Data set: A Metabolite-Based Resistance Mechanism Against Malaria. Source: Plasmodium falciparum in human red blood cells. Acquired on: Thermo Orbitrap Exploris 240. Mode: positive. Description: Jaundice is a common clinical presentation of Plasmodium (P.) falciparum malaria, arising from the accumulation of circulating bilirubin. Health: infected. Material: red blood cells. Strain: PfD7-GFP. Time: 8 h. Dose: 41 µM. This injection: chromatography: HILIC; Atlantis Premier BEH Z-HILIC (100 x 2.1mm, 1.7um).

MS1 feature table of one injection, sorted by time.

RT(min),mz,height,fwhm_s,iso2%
4.33,88.075,1.9e5,64,-
4.34,160.129,1.0e5,11,-
4.37,134.081,9.4e4,24,-
4.40,104.107,4.9e5,17,-
4.40,76.039,2.5e5,56,-
4.47,707.490,7.6e4,66,-
4.51,365.127,8.1e4,47,-
4.53,60.044,5.8e5,18,-
4.54,194.117,1.7e5,17,-
4.57,184.985,3.5e5,71,-
4.67,706.218,7.6e4,18,-
4.68,246.090,3.1e5,19,-
4.70,152.056,5.6e5,4,-
4.70,111.091,2.7e5,20,-
4.70,146.980,8.4e4,174,-
4.71,172.109,1.1e5,6,-
4.73,104.107,2.3e5,26,-
4.77,76.039,2.5e5,9,-
4.77,495.342,1.1e5,18,-
4.79,302.116,2.5e5,19,-
4.79,194.117,1.4e5,26,-
4.82,173.109,3.9e5,15,-
4.82,171.103,3.8e5,10,-
4.82,196.094,2.8e5,16,-
4.82,166.081,2.3e5,13,-
4.82,167.083,1.3e5,19,-
4.82,166.080,1.2e5,6,-
4.82,172.101,8.3e4,13,-
4.84,166.082,2.7e5,13,-
4.84,325.088,8.7e4,10,-
4.85,192.123,3.0e5,66,-
4.85,170.117,1.8e5,33,-
4.85,168.090,1.5e5,18,-
4.85,387.084,1.2e5,16,-
4.85,212.106,1.0e5,58,-
4.85,268.011,9.1e4,19,-
4.87,781.254,5.6e5,21,-
4.87,166.091,3.0e5,17,-
4.87,166.089,2.8e5,15,-
4.87,204.114,1.2e5,7,-
4.87,172.111,1.0e5,9,-
4.87,133.099,1.0e5,4,-
4.87,172.111,8.6e4,12,-
4.88,173.109,4.0e5,9,-
4.88,103.054,9.1e4,16,-
4.90,121.084,4.3e5,18,-
4.90,204.115,2.5e5,15,-
4.90,787.274,1.7e5,22,-
4.90,131.049,1.4e5,16,-
4.90,106.086,1.3e5,17,-
4.90,153.060,9.0e4,14,-
4.90,210.050,6.7e4,16,-
4.91,149.059,2.8e5,18,-
4.91,619.163,1.3e5,38,-
4.91,137.071,1.0e5,17,-
4.91,282.181,9.2e4,15,-
4.93,204.117,3.2e5,12,-
4.93,166.082,2.3e5,7,-
4.93,205.120,2.1e5,31,-
4.93,151.096,7.0e4,103,-
4.94,168.093,1.6e5,17,-
4.94,783.261,9.9e4,20,-
4.94,85.028,8.1e4,21,-
4.96,200.128,4.5e5,12,-
4.98,243.170,8.9e4,19,-
4.98,182.985,7.1e4,16,-
4.99,240.123,1.7e5,23,-
4.99,204.133,9.5e4,15,-
4.99,204.110,8.0e4,11,-
5.01,204.117,3.4e5,16,-
5.01,87.100,3.3e5,11,-
5.01,186.981,1.7e5,197,-
5.01,353.100,8.7e4,18,-
5.02,206.129,1.8e5,24,-
5.04,132.111,7.5e4,18,-
5.05,76.039,2.7e5,12,-
5.05,134.108,1.4e5,14,-
5.07,133.099,2.8e5,6,-
5.07,173.128,9.3e4,18,-
5.08,158.117,3.0e5,21,-
5.08,181.988,1.4e5,99,-
5.08,754.287,1.0e5,13,-
5.10,172.133,5.0e5,18,-
5.10,133.099,2.8e5,9,-
5.10,319.222,7.2e4,17,-
5.11,138.115,3.0e5,18,-
5.11,234.027,1.6e5,14,-
5.11,168.069,1.4e5,73,-
5.11,447.202,8.2e4,11,-
5.11,277.049,7.2e4,15,-
5.13,461.358,2.5e5,27,-
5.13,275.053,1.6e5,17,-
5.13,89.071,1.6e5,16,-
5.13,132.108,1.2e5,15,-
5.13,321.111,7.8e4,10,-
5.13,86.098,7.4e4,5,-
5.13,794.546,7.3e4,18,-
5.14,134.106,2.9e5,17,-
5.14,133.108,1.3e5,18,-
5.14,132.108,1.2e5,5,-
5.14,383.138,6.7e4,13,-
5.16,60.044,4.2e5,16,-
5.16,171.149,2.9e5,92,-
5.16,90.091,2.8e5,21,-
5.16,76.039,2.6e5,12,-
5.16,319.116,1.6e5,15,-
5.16,139.122,9.7e4,18,-
5.16,307.043,8.7e4,14,-
5.16,269.088,8.5e4,13,-
5.19,341.098,8.3e4,11,-
5.19,201.131,8.0e4,33,-
5.28,79.021,5.3e5,18,-
5.28,184.985,3.6e5,54,-
5.30,204.129,2.0e5,9,-
5.30,374.301,1.1e5,11,-
5.31,202.143,9.7e4,24,-
5.34,159.149,1.5e5,13,-
5.34,173.136,8.5e4,23,-
5.34,700.136,7.0e4,40,-
5.34,142.086,6.7e4,12,-
5.36,111.091,2.9e5,25,-
5.36,194.117,1.9e5,12,-
5.37,195.122,3.8e5,32,-
5.37,83.060,2.2e5,27,-
5.37,204.131,1.4e5,12,-
5.39,144.098,1.9e5,6,-
5.41,182.057,2.6e5,5,-
5.41,260.106,7.3e4,20,-
5.42,542.206,9.0e4,13,-
5.44,132.099,3.2e5,9,-
5.45,76.039,2.6e5,33,-
5.45,266.108,1.0e5,12,-
5.47,182.057,4.8e5,4,-
5.47,194.117,1.6e5,12,-
5.47,133.099,1.4e5,6,-
5.47,217.154,8.0e4,18,-
5.50,86.098,8.8e4,15,-
5.51,144.098,4.5e5,8,-
5.51,69.070,1.4e5,12,-
5.51,243.279,6.9e4,35,-
5.53,188.139,4.7e5,9,-
5.53,144.108,1.2e5,18,-
5.53,132.108,1.2e5,4,-
5.53,133.108,1.0e5,6,-
5.55,195.122,3.5e5,5,-
5.55,116.082,1.0e5,13,-
5.55,341.097,7.8e4,19,-
5.56,176.128,5.5e5,6,-
5.56,79.021,4.0e5,11,-
5.56,133.099,1.9e5,9,-
5.56,319.116,1.6e5,17,-
5.58,138.115,2.6e5,16,-
5.58,265.102,9.4e4,19,-
5.58,175.086,6.8e4,16,-
5.59,69.070,2.0e5,8,-
5.59,80.049,7.2e4,19,-
5.59,244.092,6.8e4,14,-
5.59,259.176,6.7e4,12,-
5.61,279.133,9.8e4,16,-
5.61,309.178,6.9e4,8,-
5.62,144.098,5.0e5,8,-
5.62,87.100,4.1e5,5,-
5.62,266.108,1.3e5,14,65
5.64,132.105,3.9e5,13,-
5.64,132.106,2.5e5,11,-
5.64,144.107,2.3e5,6,-
5.64,132.107,1.6e5,7,-
5.64,759.269,1.1e5,19,-
5.64,234.027,1.1e5,23,-
5.64,265.103,8.9e4,24,-
5.64,265.119,8.0e4,19,-
5.64,527.249,7.9e4,12,-
5.65,188.139,4.8e5,9,-
5.65,408.206,4.0e5,14,6
5.65,122.071,3.7e5,25,-
5.67,195.122,3.3e5,7,-
5.67,447.255,1.0e5,11,-
5.67,266.119,9.6e4,13,-
5.68,194.117,1.6e5,4,-
5.68,360.198,1.2e5,19,-
5.70,145.099,3.0e5,18,-
5.70,166.084,2.4e5,13,-
5.70,309.118,1.7e5,28,-
5.71,190.143,1.2e5,18,-
5.73,172.133,2.9e5,11,-
5.73,374.301,9.2e4,9,-
5.75,276.101,5.0e5,22,-
5.76,329.206,9.0e4,7,-
5.78,111.091,4.8e5,11,-
5.79,189.074,2.5e5,6,-
5.79,274.122,9.1e4,23,-
5.81,178.086,9.3e4,12,-
5.84,88.075,1.8e5,27,-
5.84,261.180,1.8e5,12,-
5.87,338.143,4.3e5,28,-
5.87,195.122,3.8e5,70,-
5.87,83.060,2.3e5,43,-
5.87,159.091,8.1e4,12,-
5.89,79.021,3.5e5,6,-
5.89,361.219,1.9e5,20,-
5.89,520.250,9.5e4,12,-
5.90,90.055,1.5e5,20,-
5.90,164.128,8.5e4,14,-
5.90,265.034,6.9e4,10,-
5.90,382.190,6.7e4,13,-
5.92,471.195,7.3e4,14,-
5.93,303.191,5.2e5,10,-
5.93,70.065,7.1e4,15,-
5.95,636.334,8.6e4,14,-
5.95,158.040,6.9e4,19,-
5.96,229.162,6.7e4,26,-
5.99,339.146,7.3e4,18,-
5.99,433.240,7.1e4,14,-
6.01,88.075,1.8e5,16,-
6.01,299.134,1.7e5,16,-
6.01,146.092,1.2e5,16,-
6.02,184.133,4.8e5,7,-
6.02,194.117,3.6e5,22,-
6.02,346.233,2.2e5,14,-
6.04,150.058,4.9e5,4,-
6.04,257.147,1.4e5,13,-
6.04,60.044,1.3e5,104,-
6.04,273.121,7.8e4,15,-
6.07,184.133,5.2e5,11,-
6.07,140.068,2.0e5,20,-
6.07,358.233,1.7e5,8,-
6.09,118.093,1.2e5,9,-
6.09,118.104,1.0e5,13,-
6.10,118.089,6.3e5,7,-
6.10,118.094,8.9e4,7,-
6.12,184.090,1.2e5,15,-
6.12,118.090,1.1e5,9,-
6.12,508.002,7.9e4,25,-
6.13,79.021,3.1e5,6,-
6.13,118.092,1.5e5,14,-
6.15,118.089,4.5e5,5,-
6.15,152.054,1.3e5,6,-
6.16,194.117,4.0e5,8,-
6.16,177.134,2.6e5,8,-
6.18,88.075,2.1e5,6,-
6.21,177.131,2.0e5,6,-
6.21,170.117,1.1e5,19,-
6.23,79.021,3.0e5,3,-
6.23,162.076,1.2e5,11,-
6.24,130.159,2.6e5,40,-
6.24,104.053,1.8e5,11,-
6.24,614.271,1.3e5,12,-
6.24,155.069,1.1e5,14,-
6.24,241.146,9.6e4,8,-
6.24,109.063,8.7e4,12,-
6.24,190.143,7.8e4,11,-
6.26,133.032,3.2e5,12,-
6.26,72.081,1.9e5,35,-
6.26,203.223,1.8e5,14,-
6.26,138.048,1.4e5,13,-
6.26,158.068,1.2e5,13,-
6.26,60.055,1.1e5,9,-
6.26,278.116,1.1e5,8,-
6.26,258.127,8.5e4,10,-
6.27,79.021,2.6e5,4,-
6.27,146.165,2.3e5,13,-
6.27,374.301,1.2e5,43,-
6.32,145.133,1.2e5,16,-
6.35,113.107,2.9e5,35,-
6.36,146.113,2.5e5,6,-
6.36,174.112,7.4e4,13,-
6.38,115.123,1.6e5,18,-
6.38,233.078,7.9e4,65,-
6.39,240.180,1.2e5,32,-
6.41,87.044,8.2e4,12,-
6.43,113.107,3.2e5,7,-
6.43,146.114,2.1e5,7,-
6.43,147.114,1.2e5,14,-
6.44,189.131,6.0e5,8,-
6.44,251.069,4.9e5,12,6
6.44,130.159,3.2e5,13,-
6.44,90.055,1.5e5,45,-
6.44,241.147,1.0e5,18,-
6.44,476.249,9.5e4,8,-
6.44,170.092,7.2e4,9,-
6.47,223.031,1.4e5,12,-
6.49,79.021,2.7e5,46,-
6.49,241.148,9.5e4,12,-
6.50,115.086,8.2e4,30,-
6.52,144.102,3.9e5,4,-
6.52,184.985,3.1e5,33,-
6.53,83.060,2.4e5,43,-
6.56,194.117,5.0e5,30,-
6.56,144.102,3.4e5,7,-
6.56,186.112,3.2e5,10,-
6.56,171.149,2.3e5,13,-
6.60,241.161,1.3e5,25,-
6.61,113.107,3.3e5,3,-
6.61,88.075,2.4e5,14,-
6.64,113.107,3.4e5,14,-
6.66,175.144,1.4e5,4,-
6.66,241.162,1.3e5,26,-
6.66,388.316,7.7e4,37,-
6.67,233.149,8.9e4,7,-
6.69,100.112,1.6e5,85,-
6.70,88.075,2.7e5,6,-
6.70,86.096,1.5e5,53,-
6.70,375.321,1.0e5,24,-
6.72,168.069,2.2e5,45,-
6.72,341.012,8.7e4,7,-
6.74,278.116,2.1e5,9,-
6.74,212.106,1.4e5,15,-
6.74,189.987,1.2e5,9,-
6.74,242.151,1.1e5,88,-
6.75,346.197,8.5e4,7,-
6.77,161.100,2.3e5,4,-
6.77,174.013,1.0e5,8,-
6.78,88.075,2.9e5,5,-
6.78,84.081,1.0e5,5,-
6.80,185.983,2.1e5,81,-
6.83,148.097,1.3e5,12,-
6.83,310.062,6.9e4,13,-
6.84,202.053,3.7e5,10,-
6.87,588.211,1.4e5,15,-
6.87,276.155,1.3e5,16,-
6.87,733.254,1.2e5,10,-
6.87,160.092,9.1e4,14,-
6.87,447.342,8.1e4,11,-
6.89,64.016,1.6e5,18,-
6.89,101.059,8.7e4,6,-
6.89,220.011,8.3e4,12,-
6.89,328.138,8.2e4,14,-
6.90,84.081,1.7e5,9,-
6.90,122.099,1.5e5,9,-
6.90,174.050,7.6e4,7,-
6.90,100.075,6.7e4,7,-
6.92,230.113,9.5e4,12,-
6.92,162.050,8.0e4,8,-
6.94,218.150,2.9e5,14,-
6.94,162.112,2.9e5,8,-
6.94,181.988,1.1e5,59,-
6.95,244.111,5.2e5,21,-
6.95,194.138,3.3e5,10,-
6.95,204.134,2.9e5,14,-
6.95,70.065,1.5e5,8,-
6.95,219.145,9.3e4,11,-
6.95,708.510,7.8e4,25,-
6.97,88.075,4.1e5,12,-
6.97,115.123,2.2e5,35,-
6.97,90.055,1.4e5,51,-
6.98,195.122,3.3e5,15,-
6.98,185.128,1.3e5,4,-
7.00,194.138,3.9e5,6,-
7.00,184.985,3.4e5,15,-
7.00,362.228,8.4e4,5,-
7.00,186.112,7.4e4,7,-
7.01,225.121,1.6e5,7,-
7.01,221.092,1.3e5,12,-
7.01,166.086,1.3e5,51,-
7.01,241.094,1.0e5,6,-
7.03,123.103,3.1e5,6,-
7.03,204.136,1.1e5,6,-
7.03,106.086,1.1e5,13,-
7.03,116.065,7.5e4,11,-
7.04,162.112,3.9e5,4,-
7.04,175.144,3.9e5,11,-
7.04,64.016,1.9e5,9,-
7.07,294.154,1.4e5,21,-
7.11,116.073,3.6e5,12,-
7.11,117.067,2.1e5,10,-
7.11,64.016,2.0e5,6,-
7.11,176.008,1.2e5,9,-
7.11,146.081,1.2e5,10,-
7.11,138.052,7.7e4,7,-
7.12,158.092,2.7e5,8,-
7.12,241.146,9.4e4,40,-
7.14,120.084,4.1e5,9,-
7.14,170.969,2.5e5,7,-
7.14,200.128,2.3e5,13,-
7.14,160.034,2.0e5,9,-
7.14,186.943,1.6e5,9,-
7.14,283.132,1.2e5,8,-
7.14,237.087,7.5e4,11,-
7.14,206.024,7.0e4,9,-
7.15,184.985,2.8e5,9,-
7.15,731.238,1.4e5,9,-
7.15,278.116,8.5e4,10,-
7.15,309.035,8.3e4,7,-
7.15,121.090,7.7e4,6,-
7.15,287.053,7.6e4,9,-
7.15,165.051,7.2e4,7,-
7.17,116.073,3.1e5,8,-
7.17,114.066,2.4e5,31,-
7.17,601.318,1.6e5,6,-
7.17,213.123,6.6e4,13,-
7.20,113.107,3.5e5,5,-
7.20,163.115,1.9e5,4,-
7.20,261.130,6.9e4,28,-
7.21,132.102,6.1e5,10,-
7.23,88.075,2.6e5,11,-
7.24,194.117,5.0e5,23,-
7.24,113.107,4.1e5,5,-
7.26,72.081,3.2e5,12,-
7.26,240.180,1.3e5,19,-
7.28,117.138,1.0e5,24,-
